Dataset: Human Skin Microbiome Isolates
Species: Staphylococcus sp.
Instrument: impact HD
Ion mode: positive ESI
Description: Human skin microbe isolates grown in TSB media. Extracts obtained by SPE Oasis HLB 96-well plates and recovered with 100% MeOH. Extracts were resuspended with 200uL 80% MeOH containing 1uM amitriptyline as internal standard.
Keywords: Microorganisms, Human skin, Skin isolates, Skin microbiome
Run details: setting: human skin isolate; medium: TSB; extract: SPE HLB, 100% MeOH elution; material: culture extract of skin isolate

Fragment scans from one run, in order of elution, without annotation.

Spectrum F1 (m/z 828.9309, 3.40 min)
# mz | RA
341.173 | 100
244.115 | 25
673.339 | 24
434.198 | 22
342.176 | 19
226.104 | 17
526.268 | 12
644.341 | 11
645.344 | 11
674.342 | 10
531.255 | 8
406.202 | 7
395.223 | 7
436.250 | 7
323.162 | 7
616.345 | 6
488.247 | 5
435.202 | 5
245.117 | 5
115.062 | 5
209.076 | 4
527.270 | 3

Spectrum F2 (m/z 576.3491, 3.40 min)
# mz | RA
404.721 | 100
231.155 | 58
405.221 | 57
390.722 | 56
86.069 | 43
183.131 | 41
447.267 | 33
461.264 | 31
211.128 | 29
70.036 | 26
391.224 | 24
342.194 | 24
447.767 | 22
229.140 | 21
155.061 | 20
405.723 | 17
461.766 | 16
410.246 | 16
263.126 | 15
356.192 | 15
331.183 | 11
232.158 | 11

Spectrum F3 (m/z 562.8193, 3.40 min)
# mz | RA
245.100 | 100
199.127 | 42
171.130 | 33
342.173 | 24
455.261 | 21
246.103 | 14
70.036 | 13
120.057 | 13
263.126 | 9
217.118 | 8
427.265 | 8
472.287 | 7
197.111 | 7
555.327 | 7
456.266 | 6
358.205 | 6
200.130 | 6
343.175 | 5
486.265 | 5
169.114 | 5
195.095 | 5
148.039 | 5

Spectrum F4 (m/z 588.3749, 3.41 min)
# mz | RA
245.115 | 100
217.118 | 73
211.128 | 67
183.131 | 65
358.204 | 50
120.057 | 32
86.069 | 25
324.218 | 22
231.155 | 20
588.374 | 20
471.292 | 20
246.118 | 19
70.036 | 16
441.302 | 15
199.164 | 14
218.121 | 13
359.208 | 12
443.296 | 12
212.131 | 10
227.160 | 9
184.134 | 8
472.296 | 7

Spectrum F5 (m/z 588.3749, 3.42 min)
# mz | RA
245.115 | 100
211.128 | 89
183.131 | 81
217.118 | 72
263.126 | 66
358.204 | 46
120.058 | 28
86.069 | 27
324.218 | 24
70.036 | 22
231.155 | 19
588.374 | 19
246.118 | 19
471.293 | 17
199.164 | 14
441.302 | 13
218.121 | 12
359.208 | 12
212.131 | 12
184.134 | 12
443.298 | 11
264.129 | 10

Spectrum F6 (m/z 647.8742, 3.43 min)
# mz | RA
360.184 | 100
263.126 | 56
361.187 | 24
541.296 | 14
264.130 | 10
211.128 | 8
523.285 | 8
183.131 | 7
440.246 | 7
197.111 | 5
312.182 | 5
296.186 | 5
542.300 | 4
70.036 | 4
362.189 | 4
230.099 | 3
195.096 | 3
169.114 | 3

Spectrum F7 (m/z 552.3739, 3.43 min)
# mz | RA
229.140 | 100
211.128 | 57
183.131 | 45
70.036 | 19
244.115 | 16
230.143 | 15
181.079 | 13
341.173 | 13
209.076 | 11
226.104 | 11
86.070 | 11
120.057 | 11
324.219 | 10
212.131 | 9
552.375 | 7
263.127 | 6
136.053 | 6
147.056 | 6
184.134 | 6
115.063 | 5
342.229 | 5
306.208 | 5

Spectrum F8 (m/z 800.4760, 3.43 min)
# mz | RA
229.140 | 100
362.175 | 80
572.319 | 57
249.085 | 50
800.472 | 39
439.287 | 32
459.231 | 31
544.323 | 25
573.323 | 21
183.131 | 17
263.126 | 17
363.177 | 16
221.087 | 14
211.128 | 14
230.143 | 13
473.272 | 10
545.326 | 8
440.290 | 8
334.179 | 7
460.234 | 7
376.191 | 6
250.088 | 6

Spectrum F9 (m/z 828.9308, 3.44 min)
# mz | RA
341.173 | 100
244.115 | 27
673.339 | 24
434.198 | 21
342.176 | 19
226.104 | 18
526.267 | 12
644.340 | 11
645.344 | 10
674.342 | 10
531.254 | 9
406.203 | 7
323.162 | 7
395.223 | 7
436.251 | 7
616.345 | 6
115.063 | 6
488.247 | 6
209.076 | 5
245.116 | 5
435.201 | 5
198.107 | 4

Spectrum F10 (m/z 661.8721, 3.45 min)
# mz | RA
245.100 | 100
583.323 | 21
496.310 | 20
397.238 | 18
246.102 | 14
298.166 | 11
455.261 | 10
342.173 | 9
584.326 | 8
70.036 | 6
497.314 | 6
296.187 | 5
297.177 | 5
398.241 | 5
360.184 | 4
355.153 | 4
86.069 | 4
148.039 | 4
593.364 | 4
472.288 | 4
197.112 | 4
427.266 | 4

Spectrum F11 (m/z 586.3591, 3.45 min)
# mz | RA
263.126 | 100
211.128 | 51
183.131 | 38
264.130 | 20
70.036 | 11
324.219 | 10
586.359 | 9
212.131 | 8
86.069 | 6
376.215 | 5
184.134 | 5
306.207 | 4
217.118 | 4
245.115 | 4
473.271 | 3

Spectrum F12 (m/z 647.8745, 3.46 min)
# mz | RA
360.184 | 100
263.127 | 57
361.187 | 24
541.297 | 13
264.130 | 10
211.128 | 9
183.131 | 8
523.284 | 7
296.185 | 5
70.036 | 5
440.245 | 5
312.182 | 5
197.111 | 5
229.140 | 5
542.298 | 4
195.096 | 4
169.114 | 3
230.099 | 3
362.189 | 3

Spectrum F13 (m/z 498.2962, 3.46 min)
# mz | RA
342.172 | 100
171.130 | 92
199.127 | 89
116.046 | 87
455.261 | 72
120.057 | 71
245.114 | 54
227.088 | 39
197.112 | 39
217.118 | 38
427.264 | 38
195.096 | 34
86.069 | 33
296.186 | 31
226.104 | 31
147.055 | 31
169.115 | 28
395.257 | 27
70.036 | 25
472.289 | 24
130.027 | 24
343.175 | 23

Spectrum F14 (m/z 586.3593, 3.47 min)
# mz | RA
263.126 | 100
211.128 | 48
183.131 | 36
264.129 | 19
70.036 | 13
586.359 | 8
324.219 | 8
212.131 | 7
86.069 | 7
376.215 | 5
184.134 | 5
306.207 | 5

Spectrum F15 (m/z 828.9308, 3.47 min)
# mz | RA
341.173 | 100
244.115 | 26
673.339 | 24
434.198 | 20
342.175 | 20
226.104 | 17
526.267 | 12
644.340 | 10
645.343 | 10
674.342 | 10
531.254 | 8
395.222 | 7
436.250 | 7
323.162 | 7
406.202 | 7
616.345 | 6
488.247 | 5
435.202 | 5
245.117 | 5
115.062 | 5
209.076 | 5
527.271 | 4

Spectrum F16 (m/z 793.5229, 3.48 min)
# mz | RA
470.293 | 100
793.521 | 86
211.128 | 85
324.219 | 57
183.131 | 48
260.148 | 41
471.296 | 29
421.275 | 25
263.126 | 24
534.362 | 21
360.184 | 17
647.450 | 16
147.055 | 13
212.130 | 13
325.221 | 13
70.036 | 12
506.368 | 12
86.069 | 10
447.219 | 9
226.140 | 9
217.118 | 9
308.186 | 9

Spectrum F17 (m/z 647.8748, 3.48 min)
# mz | RA
360.184 | 100
263.127 | 60
361.187 | 23
541.296 | 11
211.128 | 10
264.130 | 9
229.140 | 8
183.131 | 8
197.112 | 6
523.285 | 6
70.036 | 5
296.185 | 5
440.246 | 5
312.183 | 5
169.114 | 5
195.095 | 4
328.213 | 4
230.098 | 3
362.190 | 3
120.057 | 3
524.280 | 3

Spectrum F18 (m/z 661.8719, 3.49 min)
# mz | RA
245.099 | 100
229.139 | 37
360.184 | 29
263.126 | 24
183.131 | 19
583.323 | 19
496.307 | 17
86.069 | 15
397.239 | 14
70.036 | 14
189.070 | 14
246.104 | 13
211.128 | 13
120.057 | 10
455.262 | 10
342.173 | 10
197.112 | 9
169.116 | 9
298.166 | 9
296.185 | 8
361.186 | 8
136.054 | 7

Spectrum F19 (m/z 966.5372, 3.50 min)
# mz | RA
360.184 | 100
361.187 | 24
508.274 | 22
409.203 | 17
263.126 | 16
607.345 | 9
381.207 | 6
509.277 | 6
480.279 | 5
410.206 | 4
459.256 | 4
608.348 | 3

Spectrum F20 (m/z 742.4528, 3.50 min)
# mz | RA
211.128 | 100
441.302 | 96
183.131 | 78
155.061 | 49
324.219 | 46
742.452 | 42
625.371 | 34
231.156 | 34
512.284 | 32
399.196 | 30
484.289 | 29
442.306 | 28
302.139 | 26
284.128 | 26
597.376 | 20
127.064 | 19
626.375 | 16
371.202 | 16
245.115 | 14
212.131 | 13
217.118 | 12
370.205 | 12

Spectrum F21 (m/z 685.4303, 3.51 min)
# mz | RA
211.128 | 100
183.131 | 84
441.302 | 58
231.156 | 58
245.115 | 52
185.147 | 47
324.219 | 38
86.069 | 33
217.118 | 31
510.800 | 27
685.430 | 24
455.260 | 22
213.143 | 21
342.173 | 20
511.302 | 18
70.036 | 16
442.305 | 15
404.720 | 15
568.347 | 15
212.131 | 13
461.265 | 13
567.343 | 10

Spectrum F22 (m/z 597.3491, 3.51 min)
# mz | RA
496.309 | 100
397.238 | 81
116.047 | 78
342.173 | 54
298.165 | 53
227.088 | 53
226.104 | 48
455.261 | 37
86.069 | 37
497.313 | 31
583.324 | 31
297.176 | 29
593.365 | 25
242.136 | 25
101.045 | 23
296.186 | 23
197.111 | 22
70.036 | 22
120.057 | 21
369.242 | 20
398.241 | 19
199.091 | 19

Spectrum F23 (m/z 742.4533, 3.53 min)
# mz | RA
211.128 | 100
441.302 | 84
183.131 | 75
155.061 | 51
324.219 | 43
742.452 | 34
231.156 | 33
625.371 | 30
512.284 | 30
399.197 | 29
484.289 | 26
284.128 | 26
442.306 | 25
302.140 | 25
127.064 | 18
597.376 | 18
371.202 | 16
245.115 | 14
212.131 | 14
626.374 | 14
217.118 | 13
370.206 | 11

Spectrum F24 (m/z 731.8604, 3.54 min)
# mz | RA
263.126 | 100
169.114 | 67
197.111 | 52
615.871 | 30
226.140 | 24
559.328 | 23
616.372 | 19
231.156 | 18
264.130 | 18
217.118 | 17
510.801 | 15
70.036 | 15
310.203 | 15
559.828 | 15
714.384 | 15
672.413 | 14
211.128 | 12
672.915 | 12
441.302 | 11
166.067 | 10
340.123 | 10
360.184 | 9

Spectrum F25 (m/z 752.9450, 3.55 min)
# mz | RA
360.184 | 100
263.127 | 32
361.187 | 24
751.439 | 6
264.130 | 6
638.352 | 5
362.189 | 3

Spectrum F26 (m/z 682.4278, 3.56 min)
# mz | RA
211.128 | 100
441.303 | 96
231.156 | 84
183.132 | 76
185.147 | 56
229.140 | 50
510.801 | 47
324.219 | 47
360.184 | 47
245.115 | 46
86.069 | 46
511.301 | 37
263.127 | 35
567.344 | 30
213.144 | 29
567.845 | 26
455.260 | 24
568.347 | 23
461.265 | 23
217.118 | 22
70.036 | 22
404.722 | 19

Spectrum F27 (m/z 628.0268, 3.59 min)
# mz | RA
136.054 | 100
292.117 | 81
181.079 | 56
86.069 | 56
231.155 | 55
229.140 | 51
421.166 | 39
169.114 | 32
197.112 | 28
70.036 | 26
183.131 | 26
275.091 | 22
211.128 | 17
258.095 | 15
293.120 | 14
187.090 | 13
310.203 | 11
118.062 | 11
510.801 | 10
137.057 | 10
264.123 | 10
263.126 | 10

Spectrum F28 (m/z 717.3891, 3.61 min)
# mz | RA
245.099 | 100
409.202 | 60
583.322 | 52
508.274 | 50
381.206 | 30
169.114 | 23
189.069 | 21
584.325 | 20
310.129 | 18
455.260 | 18
509.276 | 16
410.204 | 15
480.278 | 13
607.345 | 13
342.172 | 13
246.103 | 13
472.286 | 8
682.395 | 8
292.118 | 8
197.111 | 7
555.328 | 6
427.264 | 6

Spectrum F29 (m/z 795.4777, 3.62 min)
# mz | RA
795.477 | 100
231.156 | 85
211.128 | 62
441.302 | 57
280.154 | 54
183.131 | 53
86.069 | 50
189.069 | 40
393.244 | 39
326.161 | 37
199.091 | 35
227.088 | 34
263.126 | 34
439.251 | 33
680.393 | 30
360.185 | 29
478.262 | 28
209.075 | 28
324.219 | 27
308.149 | 27
70.036 | 25
421.239 | 24

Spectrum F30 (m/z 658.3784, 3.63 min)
# mz | RA
245.100 | 100
583.323 | 38
342.172 | 23
455.261 | 20
584.325 | 14
246.103 | 12
70.036 | 11
472.288 | 10
427.265 | 10
120.058 | 9
211.128 | 9
217.118 | 8
638.351 | 8
486.268 | 7
183.131 | 7
456.263 | 7
195.096 | 7
555.328 | 7
358.204 | 6
308.186 | 6
169.114 | 6
197.111 | 6

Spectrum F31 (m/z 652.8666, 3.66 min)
# mz | RA
409.203 | 100
583.323 | 70
508.274 | 66
381.206 | 57
169.114 | 54
455.261 | 47
342.173 | 46
116.047 | 40
310.130 | 37
584.326 | 26
227.088 | 25
410.206 | 22
480.278 | 22
245.105 | 21
509.277 | 20
226.104 | 20
197.112 | 18
607.344 | 18
427.265 | 18
292.119 | 16
456.264 | 15
472.289 | 15

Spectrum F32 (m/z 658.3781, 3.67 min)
# mz | RA
245.100 | 100
583.323 | 37
342.173 | 24
455.261 | 22
584.326 | 14
246.103 | 13
70.036 | 10
472.288 | 10
427.265 | 10
211.128 | 10
120.057 | 9
217.118 | 9
183.131 | 9
638.350 | 9
169.114 | 8
358.206 | 7
555.329 | 7
197.112 | 7
195.096 | 7
486.267 | 6
308.187 | 6
409.239 | 6

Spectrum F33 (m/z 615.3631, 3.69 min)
# mz | RA
116.046 | 100
342.173 | 96
583.323 | 76
455.261 | 66
120.057 | 49
227.088 | 47
245.114 | 43
226.103 | 40
211.128 | 38
427.265 | 36
584.327 | 36
183.131 | 35
217.117 | 35
70.036 | 34
195.096 | 31
86.070 | 28
308.186 | 27
169.114 | 27
472.287 | 26
197.111 | 26
456.264 | 25
358.204 | 23

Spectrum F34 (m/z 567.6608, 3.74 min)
# mz | RA
169.115 | 100
338.125 | 42
437.199 | 38
231.156 | 33
409.202 | 33
197.112 | 32
86.069 | 32
70.036 | 23
510.802 | 18
118.063 | 16
183.131 | 16
211.128 | 12
241.068 | 12
511.302 | 11
404.720 | 10
496.804 | 9
550.286 | 9
170.117 | 9
339.129 | 9
438.202 | 9
410.205 | 8
461.264 | 8

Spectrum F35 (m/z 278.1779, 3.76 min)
# mz | RA
191.068 | 100
218.093 | 69
233.118 | 68
117.046 | 62
105.045 | 52
205.084 | 52
91.028 | 47
155.065 | 37
179.067 | 36
203.069 | 36
178.059 | 33
204.076 | 32
278.178 | 29
192.074 | 26
129.047 | 23
115.030 | 15
193.083 | 15
217.085 | 14
234.122 | 11
219.097 | 11
141.048 | 9
206.088 | 8

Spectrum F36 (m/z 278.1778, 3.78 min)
# mz | RA
191.068 | 100
218.093 | 67
233.117 | 64
117.046 | 62
105.045 | 56
205.084 | 55
91.028 | 47
179.067 | 38
155.065 | 37
203.069 | 35
204.076 | 34
178.059 | 30
278.178 | 26
192.073 | 26
129.047 | 25
193.082 | 14
115.030 | 13
219.096 | 12
217.085 | 12
234.121 | 11
141.048 | 10
206.088 | 9

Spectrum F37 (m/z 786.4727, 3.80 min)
# mz | RA
231.156 | 100
441.302 | 62
211.128 | 59
86.069 | 57
183.131 | 55
478.262 | 48
393.243 | 48
421.239 | 35
566.317 | 32
614.845 | 30
280.154 | 29
324.218 | 27
552.319 | 26
70.036 | 25
566.820 | 22
615.347 | 21
671.387 | 20
442.305 | 18
308.150 | 16
671.889 | 15
479.266 | 14
209.076 | 14

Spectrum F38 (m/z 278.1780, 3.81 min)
# mz | RA
191.068 | 100
218.093 | 76
117.046 | 68
233.117 | 61
105.045 | 54
205.084 | 49
91.028 | 47
179.067 | 42
155.065 | 39
203.069 | 34
204.075 | 34
178.059 | 31
129.047 | 26
278.178 | 26
192.074 | 25
217.085 | 16
193.083 | 16
251.067 | 16
115.030 | 13
219.097 | 12
234.122 | 11
141.048 | 10

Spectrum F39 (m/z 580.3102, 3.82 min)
# mz | RA
229.140 | 100
263.126 | 81
169.114 | 74
239.125 | 62
70.036 | 51
86.069 | 36
129.080 | 32
197.112 | 30
110.047 | 24
226.140 | 24
120.057 | 22
231.155 | 22
136.053 | 21
118.063 | 18
230.142 | 17
264.130 | 16
217.118 | 15
183.130 | 15
266.149 | 15
167.063 | 14
395.196 | 14
240.128 | 13

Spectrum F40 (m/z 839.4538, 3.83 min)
# mz | RA
508.274 | 100
409.203 | 94
583.324 | 56
607.345 | 40
381.207 | 37
489.235 | 31
509.277 | 30
480.278 | 26
227.088 | 26
410.206 | 23
169.114 | 21
310.130 | 20
584.326 | 19
455.261 | 17
263.129 | 17
340.178 | 14
608.348 | 14
809.423 | 12
342.174 | 11
360.184 | 11
490.238 | 9
382.211 | 8

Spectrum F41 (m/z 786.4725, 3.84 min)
# mz | RA
231.156 | 100
211.128 | 76
183.131 | 67
441.302 | 63
189.069 | 60
86.069 | 59
478.261 | 44
263.126 | 44
393.243 | 42
229.140 | 37
70.036 | 35
421.236 | 34
360.184 | 31
324.217 | 30
566.317 | 30
552.321 | 29
280.154 | 25
308.151 | 22
120.056 | 22
227.089 | 20
615.347 | 20
566.817 | 18

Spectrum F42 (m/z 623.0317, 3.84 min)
# mz | RA
540.004 | 100
623.032 | 96
477.986 | 38
558.015 | 31
393.964 | 23
475.989 | 22
455.983 | 20
189.069 | 16
415.966 | 15
413.971 | 15
331.945 | 13
541.007 | 10
351.952 | 9
289.931 | 8
457.978 | 6
269.925 | 5
353.946 | 5
287.936 | 4
171.058 | 4
333.940 | 4
290.917 | 4
125.968 | 4

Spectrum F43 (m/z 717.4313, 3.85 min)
# mz | RA
231.155 | 100
189.070 | 87
211.165 | 83
86.069 | 71
475.281 | 59
211.128 | 58
263.126 | 49
183.131 | 46
239.161 | 41
523.807 | 38
441.302 | 37
70.036 | 35
229.138 | 30
255.157 | 28
475.784 | 27
580.350 | 26
120.058 | 25
169.115 | 24
155.061 | 22
580.848 | 22
524.308 | 22
112.088 | 21

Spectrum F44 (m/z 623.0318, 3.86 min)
# mz | RA
540.004 | 100
623.032 | 95
477.986 | 36
558.015 | 33
393.964 | 22
475.990 | 22
455.983 | 21
189.069 | 15
413.971 | 15
415.966 | 13
331.944 | 12
541.007 | 11
351.952 | 9
289.932 | 7
457.979 | 6
290.917 | 4
395.961 | 4
329.948 | 4
373.957 | 4
291.928 | 4
333.940 | 4
353.948 | 4

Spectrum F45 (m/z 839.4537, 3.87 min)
# mz | RA
508.273 | 100
409.203 | 87
583.322 | 49
607.342 | 42
381.207 | 35
263.127 | 34
360.184 | 30
489.235 | 30
189.069 | 28
227.088 | 27
509.278 | 27
480.278 | 25
410.204 | 25
169.114 | 24
310.130 | 19
584.325 | 18
342.173 | 15
86.069 | 14
120.057 | 13
70.036 | 13
183.131 | 12
809.424 | 12

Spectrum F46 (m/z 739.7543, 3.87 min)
# mz | RA
189.069 | 100
263.128 | 84
583.321 | 77
227.087 | 63
86.070 | 53
70.036 | 32
584.326 | 31
120.057 | 31
229.139 | 30
150.038 | 28
718.362 | 28
489.233 | 26
183.131 | 26
199.090 | 24
169.115 | 24
171.057 | 23
197.110 | 23
736.416 | 23
217.118 | 23
211.127 | 22
340.181 | 20
455.260 | 19

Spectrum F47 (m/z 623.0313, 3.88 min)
# mz | RA
540.004 | 100
623.032 | 90
477.985 | 39
558.015 | 33
393.964 | 26
475.990 | 23
455.983 | 20
413.970 | 17
415.967 | 15
189.069 | 14
331.944 | 14
541.006 | 11
351.951 | 9
289.932 | 7
457.979 | 7
373.957 | 5
269.924 | 5
353.948 | 5
290.916 | 5
287.937 | 5
291.927 | 5
329.948 | 5

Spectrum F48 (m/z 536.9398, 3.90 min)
# mz | RA
263.126 | 100
129.080 | 42
70.036 | 32
169.114 | 29
226.140 | 26
120.056 | 23
136.054 | 23
197.111 | 21
217.117 | 19
84.053 | 19
264.130 | 18
245.113 | 18
326.162 | 16
166.066 | 14
389.178 | 13
86.069 | 11
371.168 | 11
181.079 | 11
155.061 | 11
240.121 | 10
181.116 | 10
115.063 | 10

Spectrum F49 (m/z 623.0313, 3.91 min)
# mz | RA
540.004 | 100
623.032 | 89
477.985 | 38
558.016 | 31
393.963 | 23
475.990 | 22
455.983 | 21
413.970 | 16
415.967 | 14
331.944 | 14
351.951 | 10
541.005 | 10
189.069 | 8
289.931 | 8
457.980 | 6
353.947 | 5
373.956 | 5
269.925 | 5
329.949 | 5
333.939 | 4
291.928 | 4
287.936 | 4

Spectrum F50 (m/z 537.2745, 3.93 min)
# mz | RA
263.126 | 100
129.079 | 51
169.114 | 41
70.036 | 40
136.054 | 29
226.139 | 27
120.057 | 25
84.053 | 24
264.128 | 20
245.113 | 19
326.161 | 18
389.179 | 18
197.111 | 17
217.118 | 16
166.066 | 16
86.069 | 14
181.080 | 14
240.120 | 13
115.062 | 12
261.109 | 11
116.046 | 10
110.047 | 10

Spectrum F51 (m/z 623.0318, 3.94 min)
# mz | RA
540.004 | 100
623.031 | 92
477.985 | 40
558.015 | 32
393.964 | 25
475.990 | 23
455.983 | 20
413.970 | 16
415.966 | 14
331.944 | 13
541.008 | 10
351.951 | 9
289.931 | 8
189.069 | 7
457.977 | 7
353.946 | 5
290.916 | 5
269.924 | 5
329.949 | 5
373.958 | 5
291.927 | 5
395.960 | 5

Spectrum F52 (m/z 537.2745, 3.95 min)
# mz | RA
263.126 | 100
129.080 | 44
70.035 | 38
169.115 | 35
226.141 | 29
120.057 | 28
136.054 | 22
197.113 | 22
84.053 | 18
389.178 | 18
166.066 | 18
326.161 | 18
217.119 | 17
264.129 | 17
155.061 | 12
245.115 | 12
86.069 | 11
115.063 | 11
171.057 | 11
240.122 | 10
181.079 | 9
116.047 | 9

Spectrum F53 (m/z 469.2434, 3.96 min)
# mz | RA
129.079 | 100
263.126 | 89
70.036 | 76
136.053 | 68
120.057 | 62
226.139 | 60
110.047 | 45
231.107 | 41
84.053 | 38
266.148 | 38
169.114 | 32
254.135 | 32
217.119 | 31
389.210 | 29
102.029 | 27
264.128 | 25
245.114 | 22
84.017 | 20
86.069 | 18
166.066 | 17
115.061 | 16
361.212 | 14

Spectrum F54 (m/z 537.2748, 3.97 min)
# mz | RA
263.125 | 100
129.079 | 50
169.113 | 39
70.036 | 33
120.057 | 32
136.055 | 31
84.053 | 26
226.140 | 23
264.127 | 20
217.116 | 19
389.178 | 19
197.110 | 19
166.066 | 17
240.120 | 15
86.034 | 14
326.161 | 14
181.079 | 13
155.061 | 13
110.047 | 12
245.116 | 12
127.063 | 11
86.069 | 11

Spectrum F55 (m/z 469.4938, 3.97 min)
# mz | RA
129.079 | 100
70.036 | 98
136.054 | 90
263.126 | 85
120.057 | 75
84.054 | 67
226.140 | 66
231.109 | 53
110.046 | 49
266.147 | 47
169.114 | 41
217.117 | 39
254.136 | 30
264.129 | 27
86.069 | 26
102.029 | 26
115.062 | 25
84.016 | 24
166.068 | 24
326.162 | 19
197.112 | 19
86.033 | 17

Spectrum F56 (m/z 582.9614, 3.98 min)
# mz | RA
263.126 | 100
110.046 | 30
169.115 | 29
129.079 | 28
226.140 | 26
70.036 | 25
86.069 | 21
197.111 | 18
120.057 | 17
264.129 | 15
266.147 | 15
326.163 | 14
166.069 | 14
171.057 | 12
155.062 | 12
526.241 | 11
136.053 | 10
84.053 | 9
226.104 | 9
245.116 | 9
115.064 | 9
209.076 | 8

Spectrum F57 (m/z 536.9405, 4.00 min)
# mz | RA
263.126 | 100
129.080 | 41
169.114 | 33
70.036 | 32
226.140 | 28
120.057 | 28
264.130 | 20
197.111 | 19
217.118 | 19
136.054 | 19
84.053 | 17
389.180 | 15
240.118 | 14
326.161 | 13
181.077 | 11
371.168 | 11
166.066 | 11
245.112 | 11
86.069 | 10
110.046 | 10
389.208 | 10
155.062 | 10

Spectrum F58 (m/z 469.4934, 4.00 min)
# mz | RA
263.125 | 100
129.079 | 88
136.054 | 80
120.056 | 75
70.036 | 66
84.053 | 58
226.139 | 55
266.148 | 52
231.109 | 46
110.046 | 44
169.114 | 39
102.030 | 38
217.117 | 34
254.137 | 28
84.017 | 22
389.209 | 21
197.112 | 18
115.063 | 18
377.182 | 17
371.200 | 17
181.112 | 16
249.122 | 16

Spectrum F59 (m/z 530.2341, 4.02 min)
# mz | RA
530.234 | 100
521.229 | 28
521.729 | 24
508.223 | 12
512.224 | 11
522.230 | 11
512.721 | 9
515.229 | 9
508.723 | 8
499.214 | 8
499.717 | 7
516.236 | 7
136.054 | 6
516.736 | 5
129.080 | 5
515.731 | 5
507.224 | 5
506.223 | 5
70.036 | 4
451.712 | 4
490.214 | 4
513.219 | 4

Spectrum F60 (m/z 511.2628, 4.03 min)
# mz | RA
136.054 | 100
184.188 | 61
263.126 | 54
129.080 | 38
226.140 | 28
120.057 | 24
70.036 | 22
110.046 | 21
217.117 | 21
169.115 | 18
102.029 | 18
209.173 | 15
233.077 | 15
171.056 | 15
231.108 | 15
155.062 | 13
84.053 | 12
115.062 | 11
250.106 | 11
217.066 | 11
261.073 | 10
199.054 | 10

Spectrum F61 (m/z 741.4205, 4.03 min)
# mz | RA
283.096 | 100
380.155 | 81
255.100 | 46
381.159 | 27
263.126 | 25
493.241 | 21
120.057 | 19
284.101 | 18
129.079 | 16
86.068 | 16
227.100 | 14
171.057 | 14
155.061 | 13
70.035 | 12
127.064 | 11
136.053 | 9
256.103 | 9
169.115 | 9
530.236 | 9
494.244 | 8
360.184 | 8
183.132 | 8

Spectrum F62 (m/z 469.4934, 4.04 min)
# mz | RA
120.057 | 100
129.080 | 92
263.126 | 86
70.036 | 77
226.140 | 65
136.054 | 62
84.053 | 59
110.046 | 53
169.114 | 44
266.148 | 43
231.108 | 42
217.118 | 33
389.210 | 32
245.114 | 28
115.061 | 27
254.136 | 26
264.131 | 25
102.029 | 22
197.112 | 19
371.198 | 17
86.069 | 17
116.046 | 16

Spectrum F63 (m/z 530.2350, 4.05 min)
# mz | RA
530.233 | 100
521.229 | 28
521.728 | 24
129.079 | 16
508.222 | 14
512.222 | 12
512.719 | 11
522.225 | 11
110.046 | 10
499.714 | 10
136.054 | 10
508.726 | 8
499.216 | 7
513.222 | 7
516.241 | 7
226.139 | 7
515.228 | 6
515.731 | 6
86.069 | 6
70.035 | 6
120.057 | 6
116.046 | 5
